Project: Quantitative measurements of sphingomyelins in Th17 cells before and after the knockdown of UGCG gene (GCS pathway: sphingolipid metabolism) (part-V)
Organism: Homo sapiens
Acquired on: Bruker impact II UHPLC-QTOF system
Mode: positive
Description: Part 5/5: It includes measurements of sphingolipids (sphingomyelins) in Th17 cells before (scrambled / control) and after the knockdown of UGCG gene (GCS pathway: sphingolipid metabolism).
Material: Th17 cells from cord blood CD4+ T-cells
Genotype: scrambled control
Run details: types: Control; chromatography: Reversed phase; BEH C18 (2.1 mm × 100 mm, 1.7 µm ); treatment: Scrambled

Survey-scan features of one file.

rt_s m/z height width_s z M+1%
263 424.319 9.2e2 6 - -
263 508.454 2.9e3 5 - -
263 421.215 1.2e3 6 - -
263 402.338 7.8e2 6 - -
264 670.470 9.2e2 8 2 72
264 411.284 8.3e2 6 - -
264 466.308 7.9e2 5 1 45
265 772.610 2.9e3 5 1 48
265 395.311 1.0e3 4 - -
265 674.472 2.3e3 7 1 39
265 240.965 9.9e2 93 - -
265 509.456 8.7e2 6 - -
265 734.528 8.5e2 6 - -
266 748.542 1.6e3 15 - -
266 880.629 1.2e3 4 1 48
266 483.214 1.2e3 5 - -
267 728.584 3.0e3 4 1 48
267 302.248 1.1e3 4 - -
268 467.407 1.0e3 5 - -
268 794.586 1.6e3 5 1 58
269 294.936 1.1e3 77 - -
269 509.321 4.0e3 4 1 35
269 493.348 1.2e3 5 1 36
270 488.391 3.0e3 4 1 45
270 684.558 2.8e3 5 1 50
270 585.388 8.0e2 6 - -
270 636.456 1.9e3 5 1 66
270 836.604 1.0e3 4 1 56
271 840.635 9.0e2 5 1 58
271 503.158 8.4e2 3 - -
271 566.495 2.4e3 5 1 34
271 462.132 1.1e3 4 - -
271 332.160 1.0e3 14 - -
272 437.433 1.0e3 7 - -
272 327.208 7.9e2 6 - -
272 787.566 7.5e2 14 - -
272 456.438 3.5e3 5 1 44
272 640.532 3.0e3 4 1 45
272 662.472 1.8e3 5 1 39
272 475.388 8.5e2 4 - -
273 396.324 1.5e3 5 - -
273 312.324 2.7e3 6 - -
273 786.563 1.2e3 13 - -
273 595.426 1.1e3 6 2 42
274 700.488 1.0e3 6 1 50
274 608.462 4.8e3 4 1 39
274 519.136 4.6e3 4 1 45
274 382.105 2.2e3 138 - -
274 442.298 1.9e3 14 1 32
274 601.420 1.1e3 5 - -
274 551.368 1.1e3 6 - -
274 387.213 1.0e3 54 - -
274 543.339 7.7e2 8 - -
274 630.442 7.5e2 3 - -
275 522.261 4.8e3 7 1 28
275 596.506 3.5e3 4 1 49
275 491.173 2.3e3 4 1 32
275 642.207 1.9e3 3 1 47
275 450.146 1.4e3 4 - -
275 428.239 1.1e3 22 - -
275 452.145 1.0e3 4 - -
275 329.241 1.0e3 4 - -
275 646.417 8.2e2 4 - -
275 505.308 7.7e2 6 - -
275 316.186 7.6e2 39 - -
275 399.344 3.3e3 10 1 28
275 307.258 1.8e3 4 - -
275 525.226 1.7e3 4 1 38
275 796.610 8.7e2 5 1 54
275 674.504 8.2e2 3 - -
275 412.204 7.8e2 3 - -
276 367.316 4.7e3 4 1 27
276 437.300 2.7e3 12 - -
276 421.325 2.4e3 10 1 35
276 441.295 5.9e3 13 - -
276 383.290 3.2e3 4 1 25
276 345.334 2.1e3 9 - -
276 451.336 1.3e3 3 - -
276 838.578 8.7e2 7 2 82
276 706.508 8.2e2 4 - -
277 467.310 2.9e3 4 1 28
277 275.162 1.2e3 10 - -
277 573.413 9.6e2 5 2 83
277 722.526 1.2e3 3 - -
277 477.353 9.6e2 4 1 41
277 381.275 8.6e2 6 - -
277 438.304 8.0e2 13 - -
278 552.480 4.1e3 4 1 35
278 493.326 2.6e3 4 1 40
278 624.537 1.9e3 6 1 42
278 231.890 1.5e3 102 - -
278 365.301 1.4e3 6 - -
278 816.567 1.1e3 11 - -
278 343.319 1.0e3 7 - -
278 599.404 2.0e3 5 1 34
278 421.174 1.1e3 4 - -
278 414.301 9.0e2 14 - -
279 750.560 1.7e3 7 1 47
279 564.400 1.6e3 4 1 47
279 326.206 2.3e3 67 - -
